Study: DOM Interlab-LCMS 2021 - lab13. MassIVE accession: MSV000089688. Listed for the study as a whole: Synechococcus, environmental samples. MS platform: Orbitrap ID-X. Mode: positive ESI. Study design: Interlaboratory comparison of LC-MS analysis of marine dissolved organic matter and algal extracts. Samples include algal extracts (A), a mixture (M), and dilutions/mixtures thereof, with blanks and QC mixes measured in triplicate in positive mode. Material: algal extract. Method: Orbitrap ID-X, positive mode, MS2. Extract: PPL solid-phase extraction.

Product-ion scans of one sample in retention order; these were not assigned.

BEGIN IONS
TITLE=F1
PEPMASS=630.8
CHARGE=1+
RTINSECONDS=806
89.1 3
91.1 7
114.2 12
133.2 3
167.2 4
173.5 9
190.3 2
223.3 24
224.3 3
225.3 14
227.2 2
250.3 2
264.4 2
269.2 2
285.3 17
286.3 3
297.4 6
298.4 2
299.4 33
300.4 8
303.3 2
322.4 4
326.4 2
355.4 100
356.4 28
359.4 14
360.4 3
371.5 18
372.5 6
373.5 9
374.5 3
382.4 2
429.5 16
430.5 7
445.6 2
631.1 3
END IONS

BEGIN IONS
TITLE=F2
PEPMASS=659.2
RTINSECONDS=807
81.2 2
85.1 1
87.1 3
89.1 43
90.2 2
91.1 1
95.2 2
97.1 1
130.2 2
133.2 39
134.2 2
173.5 5
177.3 12
221.4 3
311.6 2
313.6 3
314.6 2
401.5 3
402.5 3
415.7 1
459.5 1
459.7 33
460.7 7
476.8 1
497.8 6
498.8 20
499.8 5
592.1 1
614.2 1
642.1 3
643.1 1
659.0 100
659.2 22
END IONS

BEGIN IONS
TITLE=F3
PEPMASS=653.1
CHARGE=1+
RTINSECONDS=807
81.2 1
83.2 1
95.2 3
109.2 2
111.2 4
115.2 1
129.2 2
143.2 2
184.3 3
215.3 2
217.3 9
239.5 2
257.5 2
313.6 100
314.6 21
315.6 2
441.8 1
454.8 1
455.8 21
455.8 3
456.8 7
497.8 3
653.1 7
END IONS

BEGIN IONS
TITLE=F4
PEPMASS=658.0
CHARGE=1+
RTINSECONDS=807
85.1 1
89.1 8
97.1 1
133.2 7
173.5 2
177.3 3
183.2 1
313.6 2
401.5 5
415.7 1
459.7 8
497.8 21
498.8 6
499.8 1
642.1 1
657.9 1
658.0 100
END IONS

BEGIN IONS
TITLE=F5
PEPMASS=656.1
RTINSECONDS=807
85.1 1
95.2 1
181.3 1
313.6 2
399.6 4
497.8 17
498.8 4
655.9 1
656.1 100
656.2 1
END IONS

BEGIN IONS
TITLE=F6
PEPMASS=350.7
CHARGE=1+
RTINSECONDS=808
69.1 1
71.2 9
73.1 1
85.2 6
87.1 1
89.1 80
90.2 2
107.2 4
130.2 3
131.2 2
133.2 12
151.2 100
152.3 4
257.5 2
310.6 1
333.6 3
END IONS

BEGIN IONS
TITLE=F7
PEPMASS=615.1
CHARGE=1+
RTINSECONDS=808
85.2 4
87.1 8
89.1 100
90.2 4
117.2 3
130.2 9
133.2 85
134.2 6
173.5 9
177.3 29
178.3 3
221.4 6
283.5 4
315.6 2
327.5 4
371.6 4
415.7 85
416.7 19
580.0 1
598.1 13
599.1 6
615.0 2
615.1 47
END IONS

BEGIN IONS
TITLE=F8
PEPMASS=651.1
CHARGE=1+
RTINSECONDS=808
81.2 1
83.2 2
85.2 2
95.2 24
97.2 2
109.2 2
123.2 2
141.2 2
159.3 3
173.5 6
215.3 41
216.3 5
239.5 1
257.5 2
313.6 100
314.6 19
453.8 66
454.8 17
471.8 1
616.0 1
651.1 2
651.2 1
END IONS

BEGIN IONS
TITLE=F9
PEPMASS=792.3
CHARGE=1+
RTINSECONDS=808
88.0 1
88.0 2
88.1 1
97.1 1
173.5 3
313.6 4
317.5 6
318.5 1
497.8 17
498.8 5
535.8 6
536.8 2
596.0 1
612.1 1
630.1 1
631.1 1
792.3 100
END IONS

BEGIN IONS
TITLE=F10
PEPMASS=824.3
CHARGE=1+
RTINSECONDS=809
91.6 1
91.6 2
91.7 1
91.7 2
95.2 1
140.2 2
173.5 6
173.5 1
313.6 13
325.6 1
349.5 8
350.5 1
351.6 2
389.6 2
424.8 1
465.9 1
470.9 4
495.8 2
496.8 1
497.8 11
498.8 5
539.8 1
564.1 1
567.8 3
568.8 2
569.9 1
599.1 3
599.9 1
600.9 1
628.1 3
655.4 1
712.1 2
713.1 2
780.3 3
781.3 2
824.3 100
END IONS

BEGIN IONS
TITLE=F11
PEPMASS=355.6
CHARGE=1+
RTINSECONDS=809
83.2 1
97.2 1
173.5 11
309.2 1
310.6 5
355.6 1
355.6 100
355.8 1
END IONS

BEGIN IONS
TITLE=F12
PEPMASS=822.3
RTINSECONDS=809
91.4 1
91.4 2
91.5 1
91.5 2
95.2 2
109.2 2
173.5 2
173.5 10
229.4 3
230.4 1
311.6 4
312.6 4
313.6 19
314.6 10
347.5 7
349.5 3
438.9 1
465.8 1
466.8 4
467.8 3
468.8 2
469.8 1
495.8 1
497.8 8
498.8 5
506.9 3
508.9 3
565.8 3
567.8 1
572.8 1
589.1 5
607.1 4
625.1 2
626.0 1
806.2 1
822.3 100
END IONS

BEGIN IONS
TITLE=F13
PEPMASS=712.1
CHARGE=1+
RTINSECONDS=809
85.1 1
97.1 1
127.2 1
173.5 3
237.3 3
238.4 1
313.6 3
455.6 7
456.6 1
497.8 17
498.8 5
537.0 1
549.9 1
712.0 1
712.0 2
712.1 1
712.1 100
END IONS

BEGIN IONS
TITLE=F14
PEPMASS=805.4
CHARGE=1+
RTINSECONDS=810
87.1 8
89.1 83
89.6 8
119.0 4
128.1 4
131.2 5
133.2 100
134.2 8
136.9 4
159.7 5
173.5 37
173.5 31
173.9 5
177.3 37
204.0 6
229.9 5
297.6 5
311.6 10
312.6 9
313.6 26
314.6 14
333.5 6
495.8 15
509.8 6
511.8 16
535.8 9
590.1 9
591.9 62
593.0 37
759.3 7
805.3 20
805.4 43
END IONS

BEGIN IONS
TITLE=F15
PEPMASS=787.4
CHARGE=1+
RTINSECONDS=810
93.2 2
95.2 2
107.2 2
109.2 3
133.2 2
146.8 2
146.9 1
147.3 2
151.3 7
161.3 4
241.4 3
259.5 2
277.5 43
278.5 8
313.6 49
314.6 13
345.8 1
351.6 20
352.6 5
414.3 1
590.1 100
590.1 2
591.1 59
608.1 3
609.1 2
618.5 1
634.4 1
730.2 4
762.4 1
769.3 1
END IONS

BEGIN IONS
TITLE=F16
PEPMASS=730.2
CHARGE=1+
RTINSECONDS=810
173.5 2
255.4 3
313.6 1
473.7 7
474.7 2
497.8 14
498.8 5
568.0 1
730.0 1
730.1 2
730.1 1
730.2 100
END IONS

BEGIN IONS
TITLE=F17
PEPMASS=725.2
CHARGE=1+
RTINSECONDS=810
95.2 6
109.2 12
119.2 6
137.2 8
155.3 19
165.3 4
173.3 13
173.5 3
183.3 8
215.3 3
239.5 5
257.5 2
289.5 79
290.5 13
313.6 100
314.6 24
467.8 1
495.9 2
527.9 88
528.9 39
545.9 1
725.2 5
END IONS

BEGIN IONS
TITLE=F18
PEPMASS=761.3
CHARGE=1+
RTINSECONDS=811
87.1 8
89.1 69
103.1 1
107.0 1
130.2 9
131.2 7
133.2 100
134.2 6
136.1 1
173.5 11
173.5 4
175.3 4
177.3 36
209.1 2
221.4 8
265.4 4
283.5 5
309.5 3
313.6 6
353.6 3
368.8 2
424.1 2
503.8 7
504.8 2
547.9 95
548.9 29
744.3 3
761.3 79
END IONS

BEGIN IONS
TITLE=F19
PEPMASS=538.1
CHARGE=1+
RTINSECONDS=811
173.5 5
281.6 30
282.6 100
283.6 20
299.6 34
300.6 8
537.9 3
538.1 32
538.1 1
END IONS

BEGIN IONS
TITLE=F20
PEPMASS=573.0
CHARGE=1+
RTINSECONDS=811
89.1 34
95.2 12
121.2 15
124.0 4
133.2 34
146.8 3
146.9 6
146.9 5
163.3 19
177.3 10
181.3 19
191.3 14
213.1 4
218.1 4
227.4 27
245.4 25
283.4 38
301.5 38
311.6 90
312.6 22
372.6 15
373.6 18
485.1 3
520.9 5
532.0 15
537.9 100
538.9 58
556.0 5
572.9 11
573.0 6
END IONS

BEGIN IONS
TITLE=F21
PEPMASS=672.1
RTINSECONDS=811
87.1 3
89.1 40
95.2 2
99.1 1
109.2 2
110.1 1
113.1 1
121.2 2
130.2 4
133.2 39
134.9 1
142.1 1
147.3 2
173.5 7
173.5 6
177.3 11
221.4 4
242.3 1
271.9 1
311.6 4
313.6 8
405.2 2
415.6 6
415.7 2
459.7 36
459.8 2
497.8 14
498.8 2
594.7 5
613.1 2
620.1 3
638.1 2
654.8 2
672.1 100
END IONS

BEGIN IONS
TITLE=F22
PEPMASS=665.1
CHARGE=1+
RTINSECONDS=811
79.0 5
81.2 12
95.2 16
109.2 13
121.2 12
139.2 10
143.9 6
173.3 9
173.5 38
173.6 13
231.4 65
232.4 9
239.5 15
283.5 7
311.1 6
311.6 20
313.6 96
314.6 28
332.6 8
408.3 6
465.3 6
469.8 9
469.9 100
470.9 42
599.8 13
END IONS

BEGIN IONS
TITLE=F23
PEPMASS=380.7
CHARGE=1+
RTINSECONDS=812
63.9 2
64.1 2
67.1 2
71.2 3
89.1 65
95.2 4
107.2 3
116.2 3
126.2 3
127.4 2
133.2 33
151.2 8
171.0 2
171.9 2
173.5 12
177.3 8
195.3 100
196.3 9
277.3 2
322.1 2
339.7 3
344.6 2
363.7 10
364.7 3
380.6 4
380.6 15
END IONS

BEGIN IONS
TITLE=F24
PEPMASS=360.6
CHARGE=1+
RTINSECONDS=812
80.8 2
86.0 2
97.3 2
121.2 2
126.3 2
146.1 2
146.8 3
146.9 2
152.9 2
173.5 3
196.6 2
245.3 2
314.6 100
315.6 19
342.5 2
342.6 56
343.6 10
360.6 75
END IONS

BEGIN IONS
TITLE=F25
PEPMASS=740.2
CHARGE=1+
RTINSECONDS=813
97.1 1
133.2 2
151.3 2
173.5 2
179.3 2
180.3 1
211.3 1
253.4 1
265.4 6
285.5 1
303.5 2
304.5 2
313.6 7
314.6 6
483.7 5
484.7 1
497.8 17
498.8 5
523.9 1
524.9 1
542.0 4
543.0 14
544.0 3
565.0 2
577.9 1
579.0 1
740.0 1
740.0 1
740.1 1
740.2 100
END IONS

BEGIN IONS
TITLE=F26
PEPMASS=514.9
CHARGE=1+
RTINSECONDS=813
81.2 14
89.1 7
95.2 12
121.2 5
123.2 40
133.2 6
141.2 15
151.2 13
169.3 7
173.5 7
173.5 7
183.3 15
187.3 19
243.4 50
311.6 57
312.6 17
479.8 100
479.8 2
480.8 50
496.9 3
514.8 5
END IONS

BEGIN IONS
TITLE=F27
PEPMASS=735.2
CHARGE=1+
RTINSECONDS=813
95.2 6
97.1 5
109.1 2
109.2 6
119.2 4
146.8 2
146.9 2
147.2 10
165.3 37
166.3 5
173.5 3
175.2 6
193.3 9
211.3 27
267.4 36
268.4 8
282.6 3
299.4 20
313.6 100
314.6 22
491.0 3
497.8 3
505.9 95
506.9 44
509.0 20
510.0 7
523.9 16
524.9 10
527.0 23
528.0 7
537.9 34
538.9 18
545.0 7
546.0 3
599.8 2
735.2 2
END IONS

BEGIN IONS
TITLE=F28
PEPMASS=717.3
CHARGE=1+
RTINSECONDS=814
87.1 11
89.1 100
90.2 3
117.2 2
130.2 10
131.2 4
133.2 86
134.2 6
173.5 6
175.3 2
177.3 25
178.3 3
221.4 5
265.4 2
283.5 4
371.6 2
415.7 2
459.7 3
460.7 1
503.8 2
503.8 60
504.8 17
618.0 1
717.3 39
END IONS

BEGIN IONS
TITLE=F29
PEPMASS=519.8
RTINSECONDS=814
70.9 2
76.9 2
83.2 4
89.1 2
95.2 3
97.2 3
99.2 3
107.2 3
109.2 6
120.2 2
122.0 2
127.2 2
130.5 3
137.0 2
149.2 3
163.2 7
171.0 2
173.5 3
173.5 13
180.2 2
192.2 3
195.3 3
209.3 6
266.4 3
519.8 100
519.9 11
END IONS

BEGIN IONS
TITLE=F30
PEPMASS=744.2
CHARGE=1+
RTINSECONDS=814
85.1 1
97.1 1
173.5 2
269.4 4
313.6 2
487.7 8
488.7 2
497.8 16
498.8 5
551.0 1
569.1 1
582.0 1
670.1 1
744.0 1
744.2 100
END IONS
